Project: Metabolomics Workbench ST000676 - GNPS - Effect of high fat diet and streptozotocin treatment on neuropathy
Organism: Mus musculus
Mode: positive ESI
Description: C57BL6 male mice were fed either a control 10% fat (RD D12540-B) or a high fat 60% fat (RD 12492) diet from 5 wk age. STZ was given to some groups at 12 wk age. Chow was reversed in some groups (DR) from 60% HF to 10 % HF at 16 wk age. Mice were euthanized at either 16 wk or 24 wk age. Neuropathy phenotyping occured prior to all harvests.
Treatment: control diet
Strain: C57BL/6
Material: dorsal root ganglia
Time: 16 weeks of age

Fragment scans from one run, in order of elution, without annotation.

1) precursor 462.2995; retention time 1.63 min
MZ=95.084|INT=1
MZ=247.229|INT=1
MZ=290.289|INT=12
MZ=299.269|INT=1
MZ=308.298|INT=10
MZ=341.023|INT=2
MZ=388.265|INT=1
MZ=427.317|INT=1
MZ=444.295|INT=11
MZ=462.299|INT=100

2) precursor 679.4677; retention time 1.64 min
MZ=104.108|INT=10
MZ=184.075|INT=77
MZ=184.097|INT=23
MZ=494.379|INT=22
MZ=494.419|INT=16
MZ=602.398|INT=54
MZ=619.267|INT=24
MZ=619.302|INT=12
MZ=661.448|INT=100
MZ=661.475|INT=44

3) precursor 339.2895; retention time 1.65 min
MZ=59.063|INT=15
MZ=60.080|INT=4
MZ=121.099|INT=4
MZ=158.992|INT=7
MZ=175.114|INT=4
MZ=219.016|INT=5
MZ=256.970|INT=12
MZ=293.154|INT=9
MZ=321.266|INT=20
MZ=339.286|INT=100

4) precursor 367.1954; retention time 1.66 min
MZ=59.064|INT=1
MZ=88.113|INT=20
MZ=89.115|INT=7
MZ=191.036|INT=1
MZ=271.107|INT=1
MZ=301.145|INT=2
MZ=322.318|INT=2
MZ=349.257|INT=1
MZ=367.194|INT=100

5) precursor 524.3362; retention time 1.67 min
MZ=104.106|INT=6
MZ=125.003|INT=5
MZ=167.979|INT=6
MZ=184.071|INT=100
MZ=185.075|INT=27
MZ=186.076|INT=25
MZ=339.294|INT=18
MZ=463.225|INT=7
MZ=506.348|INT=30
MZ=506.373|INT=10

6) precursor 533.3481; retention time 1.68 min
MZ=59.065|INT=3
MZ=104.104|INT=1
MZ=146.979|INT=2
MZ=146.989|INT=1
MZ=328.299|INT=2
MZ=392.294|INT=11
MZ=473.161|INT=5
MZ=473.253|INT=1
MZ=474.264|INT=15
MZ=533.345|INT=100

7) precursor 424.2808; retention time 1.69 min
MZ=89.058|INT=5
MZ=133.084|INT=6
MZ=155.011|INT=34
MZ=239.150|INT=36
MZ=253.250|INT=10
MZ=407.254|INT=100
MZ=407.340|INT=42
MZ=424.284|INT=45

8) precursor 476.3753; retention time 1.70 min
MZ=85.029|INT=1
MZ=307.115|INT=1
MZ=313.277|INT=3
MZ=364.181|INT=1
MZ=415.222|INT=3
MZ=417.290|INT=1
MZ=433.234|INT=17
MZ=441.307|INT=1
MZ=459.288|INT=2
MZ=476.373|INT=100

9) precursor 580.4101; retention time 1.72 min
MZ=184.073|INT=15
MZ=301.141|INT=18
MZ=302.145|INT=17
MZ=522.357|INT=100
MZ=580.412|INT=19

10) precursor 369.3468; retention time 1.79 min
MZ=59.063|INT=29
MZ=233.035|INT=7
MZ=237.098|INT=9
MZ=283.162|INT=8
MZ=284.236|INT=24
MZ=312.275|INT=11
MZ=324.336|INT=11
MZ=327.075|INT=16
MZ=354.091|INT=9
MZ=369.349|INT=100

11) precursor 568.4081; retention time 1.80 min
MZ=184.072|INT=27
MZ=510.353|INT=100
MZ=568.413|INT=18

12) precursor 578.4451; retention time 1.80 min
MZ=252.268|INT=5
MZ=282.279|INT=100
MZ=300.291|INT=70
MZ=457.203|INT=52
MZ=518.260|INT=46
MZ=578.440|INT=61

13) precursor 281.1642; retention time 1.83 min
MZ=121.027|INT=5
MZ=149.022|INT=57
MZ=150.026|INT=82
MZ=151.027|INT=100
MZ=205.084|INT=6
MZ=206.090|INT=8
MZ=207.091|INT=22
MZ=281.166|INT=36

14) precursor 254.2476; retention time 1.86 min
MZ=57.072|INT=3
MZ=97.066|INT=4
MZ=100.072|INT=1
MZ=100.084|INT=5
MZ=127.087|INT=2
MZ=219.127|INT=6
MZ=236.172|INT=3
MZ=237.162|INT=3
MZ=237.177|INT=3
MZ=254.246|INT=100

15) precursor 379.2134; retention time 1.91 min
MZ=232.072|INT=6
MZ=250.088|INT=10
MZ=319.195|INT=100
MZ=320.192|INT=4
MZ=361.216|INT=5

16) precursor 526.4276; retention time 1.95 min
MZ=89.057|INT=3
MZ=133.086|INT=6
MZ=177.112|INT=5
MZ=221.132|INT=2
MZ=239.148|INT=2
MZ=283.175|INT=3
MZ=327.203|INT=29
MZ=509.180|INT=2
MZ=509.408|INT=11
MZ=526.432|INT=100

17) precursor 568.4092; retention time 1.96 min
MZ=184.073|INT=11
MZ=492.344|INT=7
MZ=510.357|INT=100
MZ=568.410|INT=14

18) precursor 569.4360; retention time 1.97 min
MZ=184.072|INT=9
MZ=493.347|INT=5
MZ=510.356|INT=15
MZ=511.360|INT=100

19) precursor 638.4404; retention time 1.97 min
MZ=184.069|INT=24
MZ=360.166|INT=5
MZ=491.198|INT=10
MZ=510.342|INT=9
MZ=510.360|INT=32
MZ=511.363|INT=15
MZ=512.385|INT=18
MZ=532.329|INT=13
MZ=603.559|INT=4
MZ=638.446|INT=100

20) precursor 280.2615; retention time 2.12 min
MZ=121.029|INT=5
MZ=149.023|INT=100
MZ=150.026|INT=100
MZ=205.085|INT=5
MZ=206.089|INT=16

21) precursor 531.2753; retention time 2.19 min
MZ=119.084|INT=29
MZ=133.062|INT=5
MZ=235.150|INT=4
MZ=263.131|INT=5
MZ=307.122|INT=5
MZ=397.204|INT=9
MZ=411.191|INT=5
MZ=472.293|INT=5
MZ=488.246|INT=2
MZ=531.280|INT=100

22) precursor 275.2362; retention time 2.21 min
MZ=107.049|INT=48
MZ=121.063|INT=5
MZ=135.080|INT=100
MZ=163.112|INT=65
MZ=177.125|INT=5
MZ=191.143|INT=20
MZ=205.156|INT=26
MZ=275.234|INT=44

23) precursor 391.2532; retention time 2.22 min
MZ=149.023|INT=100
MZ=167.034|INT=13
MZ=279.158|INT=10

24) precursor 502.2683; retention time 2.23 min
MZ=133.096|INT=3
MZ=195.100|INT=3
MZ=359.197|INT=3
MZ=441.211|INT=16
MZ=459.237|INT=6
MZ=467.388|INT=11
MZ=484.275|INT=5
MZ=485.287|INT=4
MZ=485.346|INT=13
MZ=502.265|INT=100

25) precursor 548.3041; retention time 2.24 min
MZ=119.087|INT=19
MZ=263.134|INT=10
MZ=270.304|INT=4
MZ=270.319|INT=7
MZ=397.206|INT=13
MZ=411.190|INT=5
MZ=489.256|INT=5
MZ=531.276|INT=100
MZ=548.309|INT=59

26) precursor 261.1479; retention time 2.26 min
MZ=98.976|INT=100
MZ=99.980|INT=100
MZ=141.009|INT=19
MZ=149.094|INT=38
MZ=159.035|INT=89
MZ=160.000|INT=30
MZ=160.033|INT=80
MZ=226.149|INT=35
MZ=226.179|INT=35
MZ=261.149|INT=51

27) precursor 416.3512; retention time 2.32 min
MZ=59.062|INT=19
MZ=88.114|INT=13
MZ=295.196|INT=19
MZ=296.203|INT=33
MZ=367.311|INT=13
MZ=381.345|INT=17
MZ=399.236|INT=14
MZ=399.258|INT=22
MZ=399.335|INT=26
MZ=416.350|INT=100

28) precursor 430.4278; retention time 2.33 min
MZ=59.063|INT=1
MZ=85.026|INT=2
MZ=86.032|INT=1
MZ=88.111|INT=1
MZ=298.354|INT=1
MZ=371.303|INT=2
MZ=413.205|INT=1
MZ=413.333|INT=1
MZ=413.356|INT=1
MZ=430.424|INT=100

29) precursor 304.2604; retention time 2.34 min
MZ=69.035|INT=5
MZ=113.060|INT=17
MZ=149.057|INT=3
MZ=175.017|INT=3
MZ=178.062|INT=3
MZ=199.173|INT=8
MZ=262.980|INT=4
MZ=269.142|INT=4
MZ=269.269|INT=5
MZ=304.263|INT=100

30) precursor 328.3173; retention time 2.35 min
MZ=59.064|INT=15
MZ=95.086|INT=17
MZ=98.982|INT=14
MZ=100.074|INT=11
MZ=209.143|INT=11
MZ=293.210|INT=13
MZ=310.315|INT=32
MZ=310.329|INT=11
MZ=310.356|INT=43
MZ=311.296|INT=100

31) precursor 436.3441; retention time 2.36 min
MZ=149.021|INT=100
MZ=167.037|INT=17
MZ=261.056|INT=17
MZ=279.154|INT=12
MZ=377.131|INT=20
MZ=391.261|INT=14
MZ=391.284|INT=74
MZ=391.304|INT=46
MZ=419.325|INT=12
MZ=419.386|INT=12

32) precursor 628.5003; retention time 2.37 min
MZ=133.085|INT=5
MZ=415.254|INT=7
MZ=465.245|INT=4
MZ=487.281|INT=14
MZ=518.290|INT=6
MZ=544.347|INT=5
MZ=546.352|INT=28
MZ=611.449|INT=5
MZ=611.480|INT=9
MZ=628.503|INT=100

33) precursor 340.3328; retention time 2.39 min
MZ=59.063|INT=71
MZ=71.087|INT=4
MZ=123.115|INT=4
MZ=239.135|INT=6
MZ=282.279|INT=100
MZ=298.185|INT=7
MZ=305.288|INT=7
MZ=322.314|INT=7
MZ=323.294|INT=26

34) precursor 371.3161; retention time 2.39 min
MZ=59.063|INT=74
MZ=101.062|INT=23
MZ=111.042|INT=29
MZ=129.053|INT=80
MZ=147.065|INT=20
MZ=241.173|INT=34
MZ=242.152|INT=22
MZ=259.201|INT=35
MZ=353.365|INT=72
MZ=371.321|INT=100

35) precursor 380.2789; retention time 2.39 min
MZ=102.129|INT=100
MZ=222.147|INT=8
MZ=232.072|INT=5
MZ=233.076|INT=10
MZ=238.137|INT=6
MZ=251.041|INT=7
MZ=251.061|INT=6
MZ=321.205|INT=19
MZ=334.261|INT=7
MZ=363.308|INT=15

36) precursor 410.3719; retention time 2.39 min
MZ=132.135|INT=22
MZ=149.021|INT=12
MZ=149.034|INT=25
MZ=150.034|INT=30
MZ=151.033|INT=16
MZ=155.126|INT=15
MZ=375.296|INT=14
MZ=393.284|INT=98
MZ=393.338|INT=19
MZ=410.372|INT=100

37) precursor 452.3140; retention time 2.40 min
MZ=133.092|INT=3
MZ=239.156|INT=5
MZ=280.305|INT=17
MZ=298.310|INT=12
MZ=301.275|INT=7
MZ=434.301|INT=4
MZ=435.306|INT=5
MZ=435.368|INT=16
MZ=435.402|INT=3
MZ=452.316|INT=100

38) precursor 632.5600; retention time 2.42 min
MZ=242.283|INT=100
MZ=547.356|INT=6
MZ=632.565|INT=62

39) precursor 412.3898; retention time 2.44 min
MZ=59.061|INT=21
MZ=100.115|INT=6
MZ=371.230|INT=8
MZ=376.318|INT=61
MZ=377.344|INT=7
MZ=394.370|INT=13
MZ=394.392|INT=6
MZ=395.256|INT=6
MZ=395.338|INT=12
MZ=412.390|INT=100

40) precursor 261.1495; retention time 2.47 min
MZ=98.974|INT=61
MZ=98.979|INT=17
MZ=99.977|INT=66
MZ=137.122|INT=39
MZ=141.003|INT=20
MZ=158.997|INT=100
MZ=159.035|INT=42
MZ=160.039|INT=21
MZ=220.097|INT=25
MZ=226.136|INT=38

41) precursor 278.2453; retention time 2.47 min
MZ=98.974|INT=9
MZ=125.056|INT=4
MZ=149.023|INT=69
MZ=158.009|INT=25
MZ=205.082|INT=20
MZ=232.197|INT=4
MZ=243.123|INT=9
MZ=261.234|INT=10
MZ=261.254|INT=9
MZ=278.248|INT=100

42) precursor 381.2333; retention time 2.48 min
MZ=102.129|INT=8
MZ=321.211|INT=100
MZ=381.238|INT=17

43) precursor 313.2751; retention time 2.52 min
MZ=65.041|INT=5
MZ=91.054|INT=84
MZ=149.023|INT=100
MZ=205.087|INT=30
MZ=239.068|INT=6
MZ=268.280|INT=5
MZ=296.198|INT=4
MZ=313.273|INT=36

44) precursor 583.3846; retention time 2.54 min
MZ=219.174|INT=86
MZ=270.281|INT=7
MZ=479.250|INT=4
MZ=523.237|INT=4
MZ=583.390|INT=100

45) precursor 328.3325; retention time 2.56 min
MZ=59.063|INT=100
MZ=270.280|INT=13
MZ=280.299|INT=6
MZ=310.311|INT=42
MZ=311.292|INT=16
MZ=328.331|INT=93

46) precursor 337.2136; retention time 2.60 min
MZ=59.063|INT=100
MZ=279.090|INT=5
MZ=337.210|INT=69

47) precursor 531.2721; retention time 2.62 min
MZ=119.085|INT=45
MZ=133.066|INT=12
MZ=135.080|INT=3
MZ=253.108|INT=4
MZ=253.141|INT=13
MZ=263.131|INT=27
MZ=397.205|INT=5
MZ=411.174|INT=24
MZ=488.285|INT=17
MZ=531.274|INT=100

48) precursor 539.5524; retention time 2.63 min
MZ=184.075|INT=14
MZ=270.280|INT=67
MZ=503.464|INT=100
MZ=507.240|INT=4
MZ=539.552|INT=16

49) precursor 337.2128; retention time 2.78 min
MZ=59.063|INT=100
MZ=310.317|INT=6
MZ=337.210|INT=69

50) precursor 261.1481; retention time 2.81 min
MZ=98.976|INT=100
MZ=99.981|INT=23
MZ=139.994|INT=6
MZ=140.007|INT=12
MZ=141.014|INT=24
MZ=158.997|INT=19
MZ=160.042|INT=19
MZ=201.022|INT=14

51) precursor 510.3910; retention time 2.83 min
MZ=104.105|INT=13
MZ=167.979|INT=18
MZ=184.075|INT=34
MZ=327.281|INT=6
MZ=449.241|INT=100
MZ=467.270|INT=4
MZ=492.333|INT=7
MZ=492.353|INT=9

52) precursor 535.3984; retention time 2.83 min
MZ=177.113|INT=4
MZ=256.301|INT=91
MZ=257.304|INT=100
MZ=526.879|INT=12
MZ=526.903|INT=7
MZ=535.399|INT=56

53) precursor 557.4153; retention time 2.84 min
MZ=133.087|INT=7
MZ=256.312|INT=10
MZ=357.068|INT=17
MZ=357.341|INT=8
MZ=358.062|INT=8
MZ=374.103|INT=8
MZ=540.266|INT=7
MZ=540.411|INT=13
MZ=548.901|INT=24
MZ=557.417|INT=100

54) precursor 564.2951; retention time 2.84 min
MZ=236.002|INT=5
MZ=443.224|INT=66
MZ=461.231|INT=5
MZ=503.180|INT=5
MZ=504.278|INT=100
MZ=564.293|INT=60

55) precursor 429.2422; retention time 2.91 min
MZ=59.063|INT=3
MZ=85.030|INT=1
MZ=88.112|INT=1
MZ=256.293|INT=2
MZ=370.308|INT=1
MZ=383.327|INT=1
MZ=412.344|INT=1
MZ=429.240|INT=100

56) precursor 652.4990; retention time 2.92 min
MZ=256.302|INT=7
MZ=279.163|INT=2
MZ=309.278|INT=43
MZ=353.305|INT=2
MZ=510.302|INT=3
MZ=590.254|INT=2
MZ=635.458|INT=6
MZ=635.489|INT=9
MZ=652.504|INT=100

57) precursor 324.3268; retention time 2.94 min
MZ=149.024|INT=29
MZ=181.060|INT=3
MZ=205.085|INT=13
MZ=223.107|INT=4
MZ=242.248|INT=3
MZ=264.146|INT=3
MZ=279.158|INT=27
MZ=307.174|INT=3
MZ=307.211|INT=3
MZ=324.326|INT=100

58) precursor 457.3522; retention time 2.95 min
MZ=59.063|INT=4
MZ=173.044|INT=6
MZ=256.295|INT=8
MZ=257.305|INT=6
MZ=323.219|INT=4
MZ=397.254|INT=7
MZ=397.288|INT=11
MZ=416.267|INT=3
MZ=439.384|INT=4
MZ=457.353|INT=100

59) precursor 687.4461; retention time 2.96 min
MZ=149.022|INT=16
MZ=279.161|INT=13
MZ=280.161|INT=7
MZ=296.332|INT=14
MZ=297.337|INT=11
MZ=391.288|INT=24
MZ=392.288|INT=35
MZ=615.856|INT=7
MZ=678.930|INT=100
MZ=687.445|INT=96

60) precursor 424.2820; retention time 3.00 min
MZ=237.149|INT=25
MZ=239.154|INT=2
MZ=266.155|INT=9
MZ=389.331|INT=2
MZ=406.379|INT=7
MZ=407.303|INT=5
MZ=407.333|INT=2
MZ=407.370|INT=5
MZ=422.265|INT=5
MZ=424.283|INT=100

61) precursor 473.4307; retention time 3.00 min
MZ=59.064|INT=7
MZ=88.113|INT=77
MZ=361.186|INT=4
MZ=413.267|INT=32
MZ=417.218|INT=4
MZ=473.431|INT=100

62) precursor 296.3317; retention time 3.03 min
MZ=149.023|INT=100
MZ=205.085|INT=16
MZ=279.160|INT=22
MZ=296.332|INT=32

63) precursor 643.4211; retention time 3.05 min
MZ=121.062|INT=4
MZ=256.299|INT=7
MZ=257.304|INT=11
MZ=291.230|INT=7
MZ=571.848|INT=5
MZ=634.906|INT=100
MZ=635.412|INT=7
MZ=643.419|INT=85

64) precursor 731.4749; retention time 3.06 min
MZ=184.074|INT=4
MZ=291.235|INT=12
MZ=607.173|INT=4
MZ=671.355|INT=3
MZ=671.818|INT=4
MZ=714.451|INT=5
MZ=722.928|INT=13
MZ=722.964|INT=72
MZ=731.476|INT=100

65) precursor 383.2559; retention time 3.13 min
MZ=81.072|INT=4
MZ=284.292|INT=3
MZ=301.143|INT=56
MZ=309.200|INT=3
MZ=309.211|INT=7
MZ=310.307|INT=3
MZ=323.223|INT=27
MZ=365.330|INT=6
MZ=365.351|INT=3
MZ=383.259|INT=100

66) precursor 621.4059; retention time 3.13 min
MZ=71.089|INT=4
MZ=121.065|INT=5
MZ=291.231|INT=4
MZ=343.179|INT=5
MZ=541.304|INT=6
MZ=609.314|INT=4
MZ=612.894|INT=79
MZ=613.395|INT=8
MZ=621.403|INT=100

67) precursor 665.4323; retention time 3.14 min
MZ=184.072|INT=2
MZ=209.113|INT=2
MZ=291.223|INT=6
MZ=302.139|INT=2
MZ=320.949|INT=2
MZ=386.245|INT=4
MZ=593.859|INT=2
MZ=656.923|INT=45
MZ=665.442|INT=100

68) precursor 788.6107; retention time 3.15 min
MZ=309.211|INT=39
MZ=310.218|INT=27
MZ=384.251|INT=13
MZ=443.268|INT=96
MZ=444.270|INT=100
MZ=603.534|INT=61
MZ=636.488|INT=20
MZ=654.509|INT=17
MZ=728.542|INT=75
MZ=771.582|INT=25

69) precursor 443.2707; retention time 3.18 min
MZ=309.210|INT=80
MZ=323.226|INT=44
MZ=383.250|INT=24
MZ=443.267|INT=100

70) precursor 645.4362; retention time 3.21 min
MZ=301.142|INT=100
MZ=367.282|INT=13
MZ=645.436|INT=28

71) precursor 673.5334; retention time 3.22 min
MZ=282.316|INT=6
MZ=283.321|INT=4
MZ=329.241|INT=100
MZ=367.281|INT=16
MZ=673.536|INT=86

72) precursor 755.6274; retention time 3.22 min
MZ=59.062|INT=6
MZ=329.241|INT=9
MZ=329.260|INT=4
MZ=393.282|INT=5
MZ=409.320|INT=3
MZ=411.238|INT=9
MZ=411.255|INT=20
MZ=471.257|INT=2
MZ=695.506|INT=4
MZ=755.631|INT=100

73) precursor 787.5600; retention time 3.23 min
MZ=309.211|INT=20
MZ=383.246|INT=6
MZ=397.295|INT=5
MZ=443.272|INT=73
MZ=503.203|INT=3
MZ=635.491|INT=4
MZ=653.503|INT=7
MZ=727.453|INT=5
MZ=727.541|INT=31
MZ=787.567|INT=100

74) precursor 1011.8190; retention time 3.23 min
MZ=309.208|INT=4
MZ=667.520|INT=79
MZ=727.539|INT=12
MZ=1011.816|INT=100

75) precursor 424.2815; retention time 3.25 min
MZ=58.066|INT=7
MZ=140.145|INT=16
MZ=141.146|INT=8
MZ=237.149|INT=23
MZ=266.150|INT=5
MZ=323.225|INT=100
MZ=383.245|INT=11
MZ=424.284|INT=50

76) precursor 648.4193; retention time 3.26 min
MZ=256.298|INT=91
MZ=257.304|INT=100
MZ=258.308|INT=30
MZ=259.151|INT=13
MZ=339.284|INT=15
MZ=370.325|INT=10
MZ=507.429|INT=20
MZ=586.170|INT=10
MZ=607.503|INT=19
MZ=630.183|INT=11

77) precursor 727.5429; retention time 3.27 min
MZ=309.214|INT=12
MZ=323.225|INT=9
MZ=342.368|INT=10
MZ=443.275|INT=17
MZ=449.328|INT=5
MZ=607.499|INT=8
MZ=667.523|INT=100

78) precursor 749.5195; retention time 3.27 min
MZ=359.181|INT=5
MZ=367.284|INT=4
MZ=465.239|INT=10
MZ=465.260|INT=6
MZ=615.457|INT=11
MZ=615.481|INT=5
MZ=689.500|INT=84
MZ=696.412|INT=15
MZ=714.416|INT=11
MZ=749.523|INT=100

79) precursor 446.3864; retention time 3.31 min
MZ=59.063|INT=100
MZ=60.066|INT=14
MZ=81.068|INT=11
MZ=88.112|INT=11
MZ=405.231|INT=61
MZ=405.244|INT=37
MZ=405.313|INT=61
MZ=405.335|INT=37
MZ=429.227|INT=25
MZ=429.356|INT=63

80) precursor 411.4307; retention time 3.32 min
MZ=58.069|INT=5
MZ=88.110|INT=7
MZ=140.135|INT=4
MZ=173.163|INT=15
MZ=253.131|INT=5
MZ=289.221|INT=9
MZ=311.172|INT=4
MZ=329.260|INT=4
MZ=351.311|INT=7
MZ=411.436|INT=100

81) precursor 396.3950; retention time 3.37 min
MZ=59.062|INT=33
MZ=118.121|INT=5
MZ=295.191|INT=3
MZ=336.324|INT=3
MZ=338.337|INT=5
MZ=355.258|INT=3
MZ=378.358|INT=3
MZ=378.378|INT=5
MZ=379.321|INT=5
MZ=396.396|INT=100

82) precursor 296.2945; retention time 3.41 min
MZ=149.023|INT=100
MZ=205.086|INT=19
MZ=279.160|INT=21
MZ=296.295|INT=12

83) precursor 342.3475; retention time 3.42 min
MZ=59.063|INT=12
MZ=284.296|INT=18
MZ=301.141|INT=100
MZ=324.325|INT=6
MZ=324.362|INT=7

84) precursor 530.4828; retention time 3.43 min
MZ=58.071|INT=4
MZ=140.142|INT=11
MZ=141.152|INT=7
MZ=256.264|INT=76
MZ=257.268|INT=79
MZ=473.909|INT=4
MZ=473.936|INT=4
MZ=474.412|INT=18
MZ=474.444|INT=4
MZ=530.485|INT=100

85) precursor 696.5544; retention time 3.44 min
MZ=270.310|INT=5
MZ=301.142|INT=5
MZ=413.266|INT=100
MZ=581.545|INT=9

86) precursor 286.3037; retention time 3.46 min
MZ=58.069|INT=1
MZ=59.061|INT=2
MZ=88.112|INT=1
MZ=153.135|INT=1
MZ=215.184|INT=2
MZ=251.200|INT=6
MZ=269.146|INT=2
MZ=269.212|INT=10
MZ=269.247|INT=2
MZ=286.302|INT=100

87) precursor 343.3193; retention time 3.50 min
MZ=163.077|INT=4
MZ=284.294|INT=17
MZ=298.310|INT=100
MZ=301.140|INT=8
MZ=302.144|INT=49

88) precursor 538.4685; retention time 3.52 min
MZ=111.121|INT=2
MZ=271.265|INT=6
MZ=281.054|INT=3
MZ=298.317|INT=5
MZ=329.305|INT=16
MZ=387.344|INT=4
MZ=397.339|INT=14
MZ=397.382|INT=2
MZ=521.438|INT=42
MZ=538.471|INT=100

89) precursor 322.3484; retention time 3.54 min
MZ=88.113|INT=3
MZ=95.084|INT=4
MZ=151.070|INT=3
MZ=158.022|INT=4
MZ=239.146|INT=5
MZ=262.982|INT=5
MZ=280.304|INT=5
MZ=304.226|INT=5
MZ=305.261|INT=12
MZ=322.348|INT=100

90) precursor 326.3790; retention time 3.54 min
MZ=57.073|INT=2
MZ=88.111|INT=3
MZ=155.029|INT=3
MZ=158.152|INT=3
MZ=240.261|INT=5
MZ=242.279|INT=3
MZ=268.301|INT=15
MZ=285.165|INT=9
MZ=309.223|INT=4
MZ=326.378|INT=100

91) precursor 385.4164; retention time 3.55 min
MZ=88.113|INT=100
MZ=298.310|INT=19
MZ=385.415|INT=41

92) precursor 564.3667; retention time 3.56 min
MZ=298.317|INT=7
MZ=423.348|INT=100
MZ=564.360|INT=85

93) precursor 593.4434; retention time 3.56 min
MZ=133.086|INT=7
MZ=177.111|INT=6
MZ=284.299|INT=6
MZ=296.333|INT=93
MZ=298.310|INT=15
MZ=310.313|INT=5
MZ=584.925|INT=20
MZ=593.440|INT=100

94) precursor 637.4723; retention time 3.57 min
MZ=282.313|INT=5
MZ=298.302|INT=8
MZ=298.316|INT=9
MZ=299.305|INT=11
MZ=299.326|INT=12
MZ=300.315|INT=12
MZ=340.341|INT=13
MZ=340.359|INT=29
MZ=628.935|INT=17
MZ=637.463|INT=100

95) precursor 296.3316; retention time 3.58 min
MZ=149.023|INT=100
MZ=205.086|INT=17
MZ=279.159|INT=19
MZ=296.332|INT=92

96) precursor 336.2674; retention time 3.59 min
MZ=95.087|INT=1
MZ=121.088|INT=3
MZ=128.954|INT=2
MZ=137.103|INT=3
MZ=190.913|INT=3
MZ=214.957|INT=1
MZ=308.328|INT=1
MZ=319.274|INT=4
MZ=319.294|INT=4
MZ=336.267|INT=100

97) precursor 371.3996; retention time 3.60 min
MZ=59.063|INT=22
MZ=74.098|INT=77
MZ=88.112|INT=36
MZ=101.062|INT=29
MZ=111.045|INT=26
MZ=129.054|INT=85
MZ=147.066|INT=27
MZ=259.188|INT=27
MZ=298.310|INT=100
MZ=354.355|INT=29

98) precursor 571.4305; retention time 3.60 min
MZ=133.086|INT=4
MZ=177.113|INT=4
MZ=221.139|INT=2
MZ=397.248|INT=3
MZ=413.273|INT=14
MZ=436.792|INT=2
MZ=547.329|INT=5
MZ=562.920|INT=24
MZ=563.411|INT=4
MZ=571.427|INT=100

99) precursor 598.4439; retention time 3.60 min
MZ=298.313|INT=6
MZ=299.315|INT=11
MZ=300.317|INT=8
MZ=301.142|INT=100
MZ=320.293|INT=9
MZ=598.444|INT=35

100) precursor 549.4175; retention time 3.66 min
MZ=89.060|INT=3
MZ=133.085|INT=5
MZ=177.112|INT=4
MZ=270.317|INT=10
MZ=271.319|INT=12
MZ=317.107|INT=5
MZ=406.254|INT=3
MZ=489.251|INT=13
MZ=540.902|INT=29
MZ=549.417|INT=100

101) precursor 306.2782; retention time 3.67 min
MZ=69.072|INT=3
MZ=88.111|INT=1
MZ=97.066|INT=1
MZ=113.061|INT=4
MZ=219.177|INT=8
MZ=268.292|INT=2
MZ=289.271|INT=3
MZ=306.277|INT=100

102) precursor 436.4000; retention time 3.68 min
MZ=149.025|INT=80
MZ=167.028|INT=18
MZ=279.162|INT=17
MZ=284.332|INT=20
MZ=377.115|INT=7
MZ=391.285|INT=100
MZ=401.342|INT=8
MZ=419.313|INT=19
MZ=419.370|INT=47
MZ=436.406|INT=54

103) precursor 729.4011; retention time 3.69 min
MZ=59.061|INT=4
MZ=59.071|INT=2
MZ=303.153|INT=1
MZ=338.342|INT=5
MZ=338.388|INT=2
MZ=339.307|INT=3
MZ=339.352|INT=2
MZ=339.383|INT=3
MZ=685.284|INT=1
MZ=729.398|INT=100

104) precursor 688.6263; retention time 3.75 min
MZ=298.313|INT=59
MZ=298.346|INT=100
MZ=391.284|INT=8
MZ=392.286|INT=4
MZ=393.291|INT=4
MZ=688.623|INT=69

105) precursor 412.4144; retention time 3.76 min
MZ=151.148|INT=5
MZ=356.235|INT=4
MZ=395.391|INT=100
MZ=412.416|INT=36

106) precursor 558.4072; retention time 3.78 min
MZ=102.127|INT=20
MZ=167.043|INT=2
MZ=168.067|INT=1
MZ=280.153|INT=1
MZ=291.151|INT=2
MZ=413.269|INT=6
MZ=416.944|INT=2
MZ=462.977|INT=2
MZ=523.459|INT=6
MZ=558.411|INT=100

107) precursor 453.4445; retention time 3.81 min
MZ=59.062|INT=15
MZ=239.149|INT=1
MZ=413.268|INT=10
MZ=436.339|INT=9
MZ=453.443|INT=100

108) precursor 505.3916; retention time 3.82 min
MZ=88.112|INT=2
MZ=89.060|INT=9
MZ=115.089|INT=9
MZ=133.084|INT=2
MZ=140.140|INT=3
MZ=392.291|INT=9
MZ=445.221|INT=2
MZ=470.356|INT=10
MZ=496.871|INT=49
MZ=505.397|INT=100

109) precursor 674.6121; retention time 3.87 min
MZ=284.292|INT=5
MZ=284.331|INT=100
MZ=657.487|INT=5
MZ=674.609|INT=43

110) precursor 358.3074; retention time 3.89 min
MZ=152.061|INT=4
MZ=229.038|INT=5
MZ=247.053|INT=5
MZ=256.964|INT=15
MZ=298.310|INT=6
MZ=323.332|INT=5
MZ=340.358|INT=7
MZ=341.093|INT=100
MZ=341.332|INT=5
MZ=358.311|INT=87

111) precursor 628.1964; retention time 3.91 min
MZ=223.062|INT=24
MZ=266.999|INT=18
MZ=281.051|INT=19
MZ=341.017|INT=14
MZ=355.070|INT=88
MZ=371.101|INT=100
MZ=429.087|INT=15
MZ=445.121|INT=29
MZ=593.159|INT=10
MZ=628.194|INT=95

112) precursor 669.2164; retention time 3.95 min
MZ=59.063|INT=11
MZ=278.160|INT=10
MZ=279.085|INT=9
MZ=284.338|INT=13
MZ=285.327|INT=13
MZ=301.148|INT=8
MZ=413.259|INT=10
MZ=609.146|INT=11
MZ=609.234|INT=15
MZ=669.213|INT=100

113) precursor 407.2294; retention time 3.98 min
MZ=88.111|INT=21
MZ=129.103|INT=15
MZ=136.973|INT=48
MZ=164.965|INT=42
MZ=182.979|INT=65
MZ=284.331|INT=100
MZ=295.107|INT=26
MZ=348.322|INT=37
MZ=389.383|INT=10
MZ=407.228|INT=48

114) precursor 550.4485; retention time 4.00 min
MZ=256.261|INT=6
MZ=272.295|INT=86
MZ=284.330|INT=15
MZ=490.256|INT=4
MZ=550.448|INT=100

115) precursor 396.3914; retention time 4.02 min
MZ=57.073|INT=5
MZ=59.062|INT=54
MZ=99.041|INT=6
MZ=284.332|INT=100
MZ=295.211|INT=11
MZ=322.311|INT=7
MZ=338.349|INT=23
MZ=378.411|INT=8
MZ=379.316|INT=32
MZ=379.358|INT=12

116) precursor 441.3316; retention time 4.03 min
MZ=88.112|INT=3
MZ=284.333|INT=35
MZ=285.327|INT=2
MZ=301.142|INT=2
MZ=315.140|INT=14
MZ=406.356|INT=3
MZ=406.377|INT=5
MZ=423.422|INT=5
MZ=441.333|INT=100

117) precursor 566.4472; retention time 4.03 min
MZ=284.330|INT=27
MZ=285.333|INT=9
MZ=369.351|INT=100
MZ=394.411|INT=7
MZ=566.443|INT=35

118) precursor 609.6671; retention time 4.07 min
MZ=284.331|INT=100
MZ=326.342|INT=32
MZ=609.665|INT=33
